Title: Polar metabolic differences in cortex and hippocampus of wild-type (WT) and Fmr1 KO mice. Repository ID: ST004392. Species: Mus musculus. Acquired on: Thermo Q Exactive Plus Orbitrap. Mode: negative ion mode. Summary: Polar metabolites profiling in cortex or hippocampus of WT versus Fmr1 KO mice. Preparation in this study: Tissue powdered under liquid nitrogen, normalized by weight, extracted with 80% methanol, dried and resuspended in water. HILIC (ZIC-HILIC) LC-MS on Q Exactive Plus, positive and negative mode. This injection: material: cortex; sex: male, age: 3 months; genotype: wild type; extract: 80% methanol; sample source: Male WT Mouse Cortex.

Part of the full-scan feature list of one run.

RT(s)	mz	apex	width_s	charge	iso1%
486	125.000	1.3e5	24	-	-
486	143.070	8.0e4	181	-	-
486	232.082	7.1e4	13	-	-
486	644.269	6.9e4	10	-	-
486	317.112	6.3e4	20	-	-
486	145.086	4.5e4	112	-	-
486	334.324	4.0e4	14	-	-
486	245.087	3.6e4	18	-	-
486	554.211	1.7e5	10	1	22
487	117.018	3.4e5	84	-	-
487	155.065	1.5e5	18	-	-
487	188.020	1.5e5	11	-	-
487	406.022	1.3e5	25	-	-
487	130.056	1.1e5	10	-	-
487	213.078	5.4e4	14	-	-
487	135.049	5.1e4	7	-	-
487	734.229	5.0e4	10	-	-
487	173.117	4.5e4	7	-	-
488	299.105	6.2e4	7	-	-
488	324.058	3.6e4	13	-	-
489	187.097	3.6e5	49	-	-
489	346.027	2.4e5	25	-	-
489	345.847	1.1e5	14	-	-
489	201.113	5.9e4	28	-	-
489	242.220	4.1e4	47	-	-
489	559.248	1.6e5	7	-	-
490	107.035	2.3e5	4	-	-
490	297.108	1.9e5	7	-	-
490	130.056	1.6e5	10	-	-
490	132.056	1.4e5	7	-	-
490	649.304	1.4e5	7	1	29
490	284.089	1.4e5	22	-	-
490	120.055	1.0e5	4	-	-
490	865.299	9.2e4	14	-	-
490	690.317	8.3e4	10	-	-
490	83.024	6.8e4	13	-	-
490	262.135	5.6e4	9	-	-
490	561.245	5.2e4	8	-	-
490	428.178	5.0e4	10	-	-
490	213.185	4.6e4	6	-	-
